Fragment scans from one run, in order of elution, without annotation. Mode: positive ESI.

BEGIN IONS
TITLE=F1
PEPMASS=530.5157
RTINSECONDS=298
189.1159 55
245.9531 54
273.0974 53
312.8888 53
329.1671 52
357.9141 43
363.2556 42
399.3634 48
441.2065 42
458.2618 55
460.4877 43
476.2041 59
480.4858 52
486.5430 67
507.5125 51
509.1100 50
509.9958 54
528.3152 100
END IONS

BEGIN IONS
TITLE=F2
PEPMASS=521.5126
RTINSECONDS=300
89.0615 19
133.0850 14
147.1177 14
177.1161 16
186.1025 12
203.0527 12
360.8474 12
403.8277 11
446.3073 13
454.9408 11
498.4769 16
504.2868 11
507.5009 100
507.9615 12
507.9987 15
516.9913 18
519.2980 15
519.3495 40
END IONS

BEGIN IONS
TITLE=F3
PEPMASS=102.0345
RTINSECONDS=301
84.9591 41
88.0926 61
97.0291 100
END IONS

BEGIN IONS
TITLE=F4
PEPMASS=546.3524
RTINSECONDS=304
87.0477 11
89.0623 20
103.0774 100
117.0913 72
133.0872 72
133.1145 10
147.1020 62
161.1197 25
165.1123 10
173.0980 16
177.1141 36
178.1203 11
180.1082 15
240.1405 11
260.1587 11
265.1603 11
267.1806 14
544.2942 13
END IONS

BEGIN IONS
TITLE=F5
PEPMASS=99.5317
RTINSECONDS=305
79.0188 18
88.0226 70
90.6542 4
90.6966 5
90.8218 7
91.7369 13
99.5319 100
END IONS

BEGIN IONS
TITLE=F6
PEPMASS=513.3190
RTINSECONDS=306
87.0787 5
103.0769 20
117.0923 19
129.0972 5
133.0853 7
147.1027 13
161.1141 8
177.1118 11
199.0908 5
219.1465 5
272.1684 6
404.2374 5
505.2982 5
506.8264 5
510.3089 23
510.8015 7
511.3130 13
513.3130 100
END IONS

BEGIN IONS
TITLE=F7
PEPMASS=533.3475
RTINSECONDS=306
87.0476 11
101.0621 11
103.0752 100
117.0924 41
132.1169 13
133.0864 57
135.1044 14
145.0926 11
147.1060 29
161.1154 25
177.1120 25
215.1239 13
277.1699 11
312.6955 11
421.2390 15
507.4984 13
531.2945 13
531.3655 20
END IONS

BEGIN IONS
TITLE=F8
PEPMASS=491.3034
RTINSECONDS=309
87.0473 21
89.0602 21
109.1001 20
133.0867 20
143.1057 32
161.1194 21
163.1109 34
169.0807 20
175.1329 26
177.0541 22
191.1529 27
223.1523 24
249.1067 20
249.1771 21
260.1528 20
282.1762 21
337.1606 21
491.3016 100
END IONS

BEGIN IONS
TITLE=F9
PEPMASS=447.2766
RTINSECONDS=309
117.0892 10
136.9194 11
161.1287 11
191.1503 13
199.0949 13
229.1482 11
361.2115 18
367.7029 15
374.8205 11
375.8041 19
380.8517 11
409.7226 11
412.2795 14
430.3048 12
437.8486 10
445.2640 27
445.3116 16
447.2767 100
END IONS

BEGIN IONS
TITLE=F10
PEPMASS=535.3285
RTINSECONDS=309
103.0769 28
147.1041 20
196.1150 14
197.1131 15
280.2630 13
300.9030 17
345.6871 17
349.3568 15
386.2018 13
398.8559 13
419.0186 12
430.8394 14
512.1987 16
516.1182 12
522.2375 15
532.3126 22
533.3126 27
535.3273 100
END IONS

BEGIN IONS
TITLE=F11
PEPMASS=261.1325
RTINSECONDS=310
222.9221 20
231.9454 15
234.1458 14
238.9654 12
242.9939 13
261.1301 100
END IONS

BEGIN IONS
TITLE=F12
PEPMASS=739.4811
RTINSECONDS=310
147.1024 3
173.1156 7
193.0836 4
209.1328 4
314.1071 3
338.2178 4
341.8500 4
361.2661 3
410.1284 3
437.1905 5
442.2758 4
519.2962 3
567.7930 3
571.1174 4
663.5130 4
699.8458 3
715.3899 5
739.4823 100
END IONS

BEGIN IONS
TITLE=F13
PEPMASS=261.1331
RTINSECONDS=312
136.0871 2
161.0130 9
219.0554 10
238.9900 10
251.1481 12
255.0570 8
261.1305 100
END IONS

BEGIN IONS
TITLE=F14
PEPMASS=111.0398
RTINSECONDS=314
74.9772 82
94.8710 18
99.0091 100
100.0316 97
105.0136 17
109.0397 99
END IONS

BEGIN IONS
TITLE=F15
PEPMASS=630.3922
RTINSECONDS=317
103.0753 14
117.0931 11
133.0848 4
147.1029 9
161.1169 4
171.1010 3
171.1208 3
239.1504 3
301.1628 3
329.1815 3
359.2097 3
449.2665 3
455.2844 4
528.7784 3
627.3817 7
627.9036 12
628.4117 9
630.3894 100
END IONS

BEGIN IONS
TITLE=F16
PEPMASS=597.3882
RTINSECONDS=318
103.0752 100
117.0928 85
127.0765 26
131.1082 32
133.0858 65
162.1417 31
191.1328 25
223.1442 26
246.1510 28
263.0900 24
355.2439 32
370.2548 24
389.9891 32
449.2737 29
453.2435 27
536.6743 26
564.3565 32
594.3657 54
END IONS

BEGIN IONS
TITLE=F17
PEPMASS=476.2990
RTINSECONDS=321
103.0748 20
116.0769 8
117.0983 10
118.0885 7
132.1056 7
170.0913 8
187.1301 12
207.0015 8
227.1070 10
246.1041 7
280.0954 7
320.8790 10
338.1523 10
378.9161 10
473.2947 17
473.8307 8
474.3167 12
476.2979 100
END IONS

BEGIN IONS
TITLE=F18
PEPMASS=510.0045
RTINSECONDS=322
89.0583 24
103.0752 66
117.0901 31
133.0882 38
147.1044 41
161.1154 18
177.1100 39
191.1241 20
199.0809 17
235.1557 18
375.8773 16
407.7205 16
410.2071 18
498.4936 100
507.2773 28
507.4924 62
507.9961 26
508.2717 16
END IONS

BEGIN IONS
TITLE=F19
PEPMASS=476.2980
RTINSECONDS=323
85.0657 8
89.0592 9
101.0621 15
103.0734 19
117.0895 11
133.0866 20
135.1010 7
147.1023 18
191.1307 12
291.1163 9
299.1719 8
388.8981 7
433.9431 7
446.3415 8
457.3239 9
473.8116 10
474.3054 15
476.2955 100
END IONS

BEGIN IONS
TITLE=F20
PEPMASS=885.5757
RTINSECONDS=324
104.1049 4
147.1099 5
153.1317 5
185.1191 3
250.1920 4
360.2253 4
363.9031 4
407.1976 4
417.1767 3
493.3123 4
657.3362 5
693.9038 6
808.2864 4
812.3844 4
834.4858 3
864.2337 3
883.5462 5
885.5754 100
END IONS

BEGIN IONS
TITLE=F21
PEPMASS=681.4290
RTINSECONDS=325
89.0599 6
103.0758 9
117.0909 14
129.0905 4
131.1068 4
133.0847 4
134.0876 4
147.1029 9
161.1172 11
177.1115 4
183.0727 4
235.1524 4
293.1994 4
529.5502 3
678.4135 4
678.9452 18
679.4395 12
681.4199 100
END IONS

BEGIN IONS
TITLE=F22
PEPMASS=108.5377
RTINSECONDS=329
89.5071 39
90.5222 71
90.9435 22
97.0342 40
98.5120 100
99.5130 41
99.5317 42
END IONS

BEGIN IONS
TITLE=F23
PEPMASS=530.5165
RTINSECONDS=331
103.0745 43
117.0921 61
147.1026 52
216.1187 38
261.8246 37
312.3084 34
325.2356 38
359.9465 46
363.1588 35
381.3694 46
413.2661 56
424.4824 35
443.2569 38
498.4951 38
507.4987 68
527.3232 63
527.8297 68
528.3275 100
END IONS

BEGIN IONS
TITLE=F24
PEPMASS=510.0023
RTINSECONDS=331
89.0612 19
147.1070 18
153.0894 22
189.1189 19
235.1546 22
261.0798 16
263.1832 26
270.9114 24
280.9211 28
334.2070 17
346.1929 17
374.2355 18
413.9321 23
480.4118 24
498.1747 17
498.4886 45
503.1674 22
507.5018 100
END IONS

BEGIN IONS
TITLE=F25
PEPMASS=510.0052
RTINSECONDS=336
103.0743 54
117.0922 69
131.1067 35
133.0854 83
146.0695 27
147.1017 52
160.1120 35
177.1133 69
238.1312 33
373.2369 30
377.2274 30
451.4862 40
480.2951 29
498.5034 100
499.4975 28
507.3300 30
507.5016 94
508.3911 40
END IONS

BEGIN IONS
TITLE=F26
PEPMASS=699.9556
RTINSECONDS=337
103.0769 93
117.0932 100
118.0942 29
133.0861 35
147.1062 49
175.1298 52
187.1096 33
194.1224 33
237.1548 29
243.1424 39
245.1569 45
249.1721 35
506.2883 31
533.4906 29
678.8578 29
695.4413 29
697.3970 37
698.4418 37
END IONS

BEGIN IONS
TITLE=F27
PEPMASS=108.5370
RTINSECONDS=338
79.0207 55
87.0084 100
89.9592 57
91.0249 11
93.9537 10
END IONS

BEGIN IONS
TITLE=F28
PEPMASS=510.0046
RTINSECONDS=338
103.0762 96
105.0703 56
133.0875 53
177.1137 75
250.9165 53
283.1504 79
331.8755 97
381.2369 84
394.8368 53
398.4879 99
408.3581 67
421.3704 84
451.9929 58
488.3528 67
492.2484 59
498.4904 66
507.3799 69
507.4972 100
END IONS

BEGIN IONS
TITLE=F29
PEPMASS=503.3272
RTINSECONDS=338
117.0904 4
158.0985 5
161.1184 8
163.1174 4
175.1325 3
199.1657 5
199.1975 3
201.1342 5
216.1336 4
252.1806 4
305.1644 4
369.8825 3
378.0839 4
385.7597 5
433.9599 4
475.0580 4
501.3011 10
503.3213 100
END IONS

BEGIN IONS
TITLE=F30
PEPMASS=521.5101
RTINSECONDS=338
89.0600 33
117.0923 71
131.0694 44
162.1469 33
199.1707 31
341.1612 38
415.7512 37
433.4756 43
442.9277 40
467.4495 36
469.9517 35
498.4905 60
498.9969 48
499.8072 34
507.4983 88
507.9988 100
511.5210 38
514.7513 32
END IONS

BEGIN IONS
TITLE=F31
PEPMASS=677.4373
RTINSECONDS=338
89.0604 15
103.0752 100
104.0787 26
117.0915 44
118.0922 16
131.1067 23
133.0872 16
147.1021 45
161.1188 32
177.1159 28
180.1145 17
181.1281 15
199.1755 14
200.1790 14
285.1705 13
301.1669 15
352.2380 15
577.3651 14
END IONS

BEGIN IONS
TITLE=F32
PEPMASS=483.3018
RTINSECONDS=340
89.0606 32
119.0858 39
177.1106 59
201.0757 34
217.0754 29
343.1951 39
357.2277 28
367.2461 28
394.1060 28
419.2992 42
425.0092 37
452.8299 32
465.8160 36
468.3217 33
480.3139 48
480.8011 40
481.2607 45
481.2961 100
END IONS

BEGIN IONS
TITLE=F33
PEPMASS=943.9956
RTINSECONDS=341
162.0654 2
323.1944 2
395.4707 2
495.8160 2
504.3520 3
507.9835 3
612.6631 2
618.9833 2
678.6913 3
679.7027 2
774.9569 2
788.6478 2
852.4788 3
900.5449 2
916.8526 3
931.3615 3
937.4738 3
943.9910 100
END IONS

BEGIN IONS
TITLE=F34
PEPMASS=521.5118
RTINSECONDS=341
166.0572 18
184.0725 100
202.1214 22
204.0755 18
208.1830 20
297.1591 17
325.1477 18
352.8348 22
413.9252 19
421.2471 21
461.2288 20
485.3268 20
498.4938 65
503.3306 26
507.5030 60
516.5048 19
519.0040 20
519.3536 22
END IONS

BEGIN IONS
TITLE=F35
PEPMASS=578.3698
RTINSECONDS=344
89.0597 9
103.0753 9
117.0915 14
133.0863 18
135.0161 7
166.0996 10
181.0840 7
191.1450 7
288.9300 7
335.0295 7
337.1867 7
363.2365 9
425.2478 7
561.6241 7
575.3514 10
575.8870 10
576.3870 8
578.3636 100
END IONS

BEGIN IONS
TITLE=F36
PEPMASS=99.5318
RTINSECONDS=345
88.0243 91
90.5249 96
97.0307 100
99.5311 37
END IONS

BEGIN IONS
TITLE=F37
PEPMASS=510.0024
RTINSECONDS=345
131.1077 24
147.1166 29
151.0770 32
173.0795 30
239.1515 34
261.1388 30
287.8876 26
320.0095 27
321.9320 34
389.3859 30
404.0642 31
422.2898 25
433.9459 31
451.5044 24
486.3078 24
498.5024 73
498.5584 37
507.5114 100
END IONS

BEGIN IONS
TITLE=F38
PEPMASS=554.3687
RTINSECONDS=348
103.0774 100
132.1025 54
145.1216 32
161.1188 54
203.1926 32
221.0633 39
226.1214 43
290.1742 35
303.2037 37
319.1365 32
321.1214 36
366.8464 34
394.7833 36
431.2579 40
443.8959 32
450.5114 48
451.2769 36
475.2737 40
END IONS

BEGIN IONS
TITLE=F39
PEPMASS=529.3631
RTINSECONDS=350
103.0757 54
117.0899 29
147.0998 57
161.1167 95
167.1087 38
176.1356 41
177.1121 33
191.1602 33
209.1286 34
245.9318 29
253.9091 33
274.1708 37
349.1865 74
442.4927 41
498.5133 46
507.5029 100
507.5660 43
507.9875 46
END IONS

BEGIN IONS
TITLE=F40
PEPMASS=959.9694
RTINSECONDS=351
139.0860 10
159.1197 10
306.9546 13
309.2180 9
311.2977 11
329.2140 10
346.2095 13
362.0808 11
433.2240 9
434.8637 11
484.9928 10
533.8691 13
611.8694 15
681.4359 12
941.1788 16
955.3441 11
957.6262 21
959.9661 100
END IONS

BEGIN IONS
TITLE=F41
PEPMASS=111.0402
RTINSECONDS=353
74.9315 32
79.0162 46
87.0036 38
88.0235 100
91.0266 38
96.1206 6
97.0258 67
99.0148 54
100.8640 10
106.0329 36
END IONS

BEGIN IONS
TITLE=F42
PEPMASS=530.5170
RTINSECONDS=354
103.0742 78
117.0915 86
125.0587 51
137.0962 56
158.1250 53
213.1848 99
268.1644 63
320.9245 57
330.1903 59
470.0758 63
498.5010 92
501.3242 53
507.5110 75
509.9933 100
516.5083 61
517.1019 65
519.0023 60
526.6583 58
END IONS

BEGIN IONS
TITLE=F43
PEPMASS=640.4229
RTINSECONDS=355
101.0958 33
103.0776 49
117.0896 100
147.0954 35
147.1204 34
161.1158 82
255.1669 36
259.0780 40
279.0777 43
301.2226 35
311.6915 45
352.2621 52
417.2315 34
497.8026 37
585.2465 40
587.6884 47
591.3671 36
638.8569 39
END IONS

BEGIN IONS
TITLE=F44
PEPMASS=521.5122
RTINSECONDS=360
133.0932 18
233.0692 16
331.8871 17
396.8207 14
399.9243 14
445.2340 15
456.2531 14
456.8459 15
498.4925 25
499.0092 14
499.0802 16
507.4977 100
507.9524 14
513.3154 15
516.5013 15
518.5032 17
519.5190 21
519.9736 28
END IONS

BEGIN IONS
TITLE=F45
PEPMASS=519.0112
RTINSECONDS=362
103.0766 23
107.0839 25
117.0892 27
133.0882 26
208.1298 31
247.1409 23
283.1730 25
319.6629 25
400.3675 22
404.2417 22
467.0184 22
498.4936 100
507.4984 88
508.0034 23
509.9962 25
516.3725 21
517.3356 64
519.0089 31
END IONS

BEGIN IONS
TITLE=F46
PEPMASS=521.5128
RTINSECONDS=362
127.1123 14
227.9280 15
229.9164 18
361.8642 14
379.0127 18
383.2615 17
444.9754 14
451.4975 17
451.9875 26
489.9895 16
491.0190 18
498.4939 39
499.0026 24
507.4941 100
516.4757 16
516.5183 44
519.0963 15
519.3327 26
END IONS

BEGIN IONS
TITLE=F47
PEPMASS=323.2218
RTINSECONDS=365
155.1438 11
223.1705 6
237.1427 2
282.8905 4
282.9499 6
313.6882 2
314.0745 1
314.1499 3
321.2389 9
323.2198 100
END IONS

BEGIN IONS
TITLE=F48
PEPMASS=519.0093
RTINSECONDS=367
117.0911 21
209.1949 25
227.2014 64
273.1633 22
306.1492 24
348.9726 19
351.9807 20
405.4762 24
454.9305 26
493.7934 27
498.4978 42
507.5042 93
507.6734 24
516.2944 29
516.4099 100
517.3126 24
517.3761 35
517.4067 66
END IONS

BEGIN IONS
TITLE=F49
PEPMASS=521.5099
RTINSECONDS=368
184.1791 21
227.2010 65
229.9278 25
274.3220 21
419.2106 20
431.9465 24
433.9822 24
462.8346 23
475.2285 22
477.4622 24
498.4963 100
499.9787 23
507.4973 71
508.0260 23
511.1579 20
516.5278 21
518.4139 26
519.3417 33
END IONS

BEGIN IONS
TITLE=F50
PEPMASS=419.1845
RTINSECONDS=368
248.1032 11
253.1581 9
258.8556 11
270.0394 6
284.9023 7
285.8884 7
330.1042 7
330.8794 7
331.0333 9
331.3855 14
335.1459 10
350.8899 7
361.1808 7
365.1518 9
380.8588 7
399.7064 8
417.2753 9
419.1869 100
END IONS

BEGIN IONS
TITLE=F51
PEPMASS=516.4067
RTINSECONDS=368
205.1454 12
232.9220 11
243.1149 10
292.1365 11
308.1550 14
333.1826 12
347.7361 12
365.1408 12
389.9031 11
428.8439 12
443.3334 11
498.1378 11
498.3076 11
498.4924 19
507.5034 14
508.0236 13
511.0157 11
516.4080 100
END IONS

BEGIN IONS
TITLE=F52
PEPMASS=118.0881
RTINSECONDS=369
118.0865 100
118.1272 11
END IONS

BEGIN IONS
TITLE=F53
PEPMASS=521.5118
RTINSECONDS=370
89.0647 31
135.1179 26
181.1562 29
187.0379 25
199.1197 27
207.1357 29
243.2181 25
299.9571 25
333.1862 27
412.2268 34
419.2642 27
437.1760 36
498.4893 61
507.5049 100
510.6962 34
513.4845 26
519.3286 60
519.8335 28
END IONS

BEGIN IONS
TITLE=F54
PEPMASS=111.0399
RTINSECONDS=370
79.0197 100
88.0226 39
97.0269 36
102.9580 45
106.0538 10
END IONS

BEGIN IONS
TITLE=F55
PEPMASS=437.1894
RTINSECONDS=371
137.0973 9
240.9811 8
263.9085 7
301.8594 12
308.1498 9
343.2165 9
365.1449 13
369.8798 8
383.1648 26
398.8825 12
401.1767 19
419.1762 95
419.2699 8
420.1804 14
424.0107 16
435.0052 8
435.2587 12
437.1896 100
END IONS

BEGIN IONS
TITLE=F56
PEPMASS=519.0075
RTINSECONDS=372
95.0884 17
177.1114 21
179.1713 18
227.1998 38
232.1364 17
319.0143 16
321.9727 17
339.2025 16
381.8853 22
395.4874 21
458.2346 16
498.2767 17
507.4966 85
507.9991 26
508.1036 23
509.0282 18
516.4997 17
517.3872 100
END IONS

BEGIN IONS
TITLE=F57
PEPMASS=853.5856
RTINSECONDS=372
149.0988 16
170.0308 15
207.1120 18
246.0732 16
283.1454 18
346.1796 17
371.2705 17
444.7092 16
491.2411 17
525.7060 14
641.4717 18
646.6163 17
653.3668 15
696.0423 21
714.7395 15
761.1790 14
807.9979 46
853.5884 100
END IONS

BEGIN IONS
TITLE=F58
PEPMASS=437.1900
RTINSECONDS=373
243.1689 7
277.0026 4
278.8688 4
300.9070 4
325.1735 6
331.2216 5
365.1469 21
366.1481 8
371.1624 12
375.2448 5
383.1637 16
401.1641 14
404.2592 5
419.1745 63
420.1750 12
421.1807 10
425.0379 6
437.1894 100
END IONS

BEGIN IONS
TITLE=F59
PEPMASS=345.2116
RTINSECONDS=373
105.0708 19
175.1483 22
196.1284 24
210.1027 18
267.1539 12
300.9141 18
303.0400 22
308.9060 15
316.0385 17
325.2348 12
327.2076 15
328.2058 27
328.3993 15
328.9158 15
328.9928 12
329.2763 19
343.1687 9
345.2080 100
END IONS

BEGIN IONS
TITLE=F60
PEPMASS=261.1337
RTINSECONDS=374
147.1172 18
152.0444 16
181.0170 22
221.9294 30
231.9215 23
245.1189 13
261.1307 100
END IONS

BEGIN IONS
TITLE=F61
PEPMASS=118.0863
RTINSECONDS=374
108.5178 12
118.0881 100
END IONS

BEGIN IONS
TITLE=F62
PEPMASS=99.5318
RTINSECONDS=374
80.0156 34
88.0250 100
97.0298 51
END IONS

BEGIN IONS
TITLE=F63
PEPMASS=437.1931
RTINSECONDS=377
133.0936 10
213.0851 9
277.0064 18
284.9947 9
293.2694 12
351.1896 10
351.2831 10
351.6597 11
365.1438 20
383.1532 15
401.1656 38
402.1838 17
412.2098 9
419.1796 100
420.1824 10
420.8463 9
421.1820 11
435.2752 9
END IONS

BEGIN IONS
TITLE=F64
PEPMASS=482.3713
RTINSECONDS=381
91.0660 14
123.0823 12
125.1475 15
133.0878 13
171.1154 12
193.1620 15
227.1992 100
241.2137 24
252.9229 16
314.8876 12
329.8471 12
333.2457 14
343.2382 15
375.0636 15
446.8569 14
455.1404 12
467.3466 12
482.3742 14
END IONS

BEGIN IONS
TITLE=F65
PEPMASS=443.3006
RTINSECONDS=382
149.1344 15
177.1136 16
224.9700 18
303.8379 19
305.1192 24
305.8354 16
340.2001 16
359.8790 25
366.1438 16
367.9445 21
385.0227 20
386.8865 14
401.1777 19
401.4039 15
419.1880 26
423.1874 17
425.3174 16
443.2962 100
END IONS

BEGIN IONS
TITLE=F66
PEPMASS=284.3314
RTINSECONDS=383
95.0860 4
135.1182 5
144.0873 4
157.1214 3
165.1632 1
184.9173 5
205.0384 4
206.2001 3
215.1438 3
247.2363 4
249.2553 3
265.1303 4
265.2635 6
267.2333 3
284.3327 100
END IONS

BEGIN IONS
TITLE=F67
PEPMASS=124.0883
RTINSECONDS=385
107.0057 34
107.0803 4
124.0907 100
END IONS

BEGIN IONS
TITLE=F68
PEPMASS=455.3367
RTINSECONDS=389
117.0905 14
202.9514 15
274.8990 13
335.8662 14
339.8870 14
359.2649 15
374.7166 13
399.1951 16
410.7127 16
415.1900 13
416.2129 12
431.7324 17
434.2185 27
435.2255 15
453.2894 52
453.3665 15
453.7928 21
455.3347 100
END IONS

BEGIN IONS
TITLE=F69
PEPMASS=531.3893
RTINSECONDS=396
133.0883 7
149.1353 3
181.0223 5
221.1402 3
223.1573 4
233.0730 5
239.1469 3
240.1149 4
255.2351 8
267.1256 4
277.1069 4
503.1012 4
507.4992 12
508.0275 3
509.9961 4
525.2816 4
529.3494 7
531.3856 100
END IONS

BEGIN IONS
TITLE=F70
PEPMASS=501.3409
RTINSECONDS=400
115.0826 3
177.1103 4
215.1070 4
228.1260 3
233.0661 3
255.2320 11
273.1499 2
277.0937 3
299.0592 3
311.1902 3
347.2447 2
362.0420 3
415.7702 3
443.2163 3
498.4954 4
498.5989 3
498.9833 2
501.3398 100
END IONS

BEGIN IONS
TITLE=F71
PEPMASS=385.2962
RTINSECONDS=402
192.0258 39
212.0748 50
245.0652 100
285.1052 22
286.9589 40
346.2577 50
356.1883 37
368.2232 51
369.8644 38
383.2769 45
383.3307 43
END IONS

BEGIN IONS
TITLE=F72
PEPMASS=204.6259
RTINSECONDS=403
93.0848 3
109.1037 16
116.9850 22
149.0157 38
162.1031 19
167.0209 100
173.0217 17
183.0793 24
195.1249 38
202.1190 13
END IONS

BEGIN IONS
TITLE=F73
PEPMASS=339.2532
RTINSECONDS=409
111.0810 28
189.1277 41
191.1103 62
234.9150 80
255.8753 61
257.8887 62
263.0776 46
266.0870 31
277.0888 42
281.1499 48
295.2311 48
302.2953 79
306.2510 42
323.1539 42
323.2632 54
337.1058 100
337.2606 39
337.3264 67
END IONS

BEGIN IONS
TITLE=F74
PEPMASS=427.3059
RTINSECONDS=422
204.1222 7
211.1633 4
267.1270 3
307.1991 5
325.2047 7
325.2340 5
355.2188 3
361.8705 4
366.2532 3
371.2232 2
371.3665 5
382.2300 2
385.1828 4
427.3027 100
END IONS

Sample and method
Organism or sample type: Homo sapiens
Acquired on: maXis
Method: C18 reverse phase, ESI positive, maXis
Extract: ethanol-water 1:1
Material: facial skin swab
Clinical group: healthy
Project: Shiseido skin samples
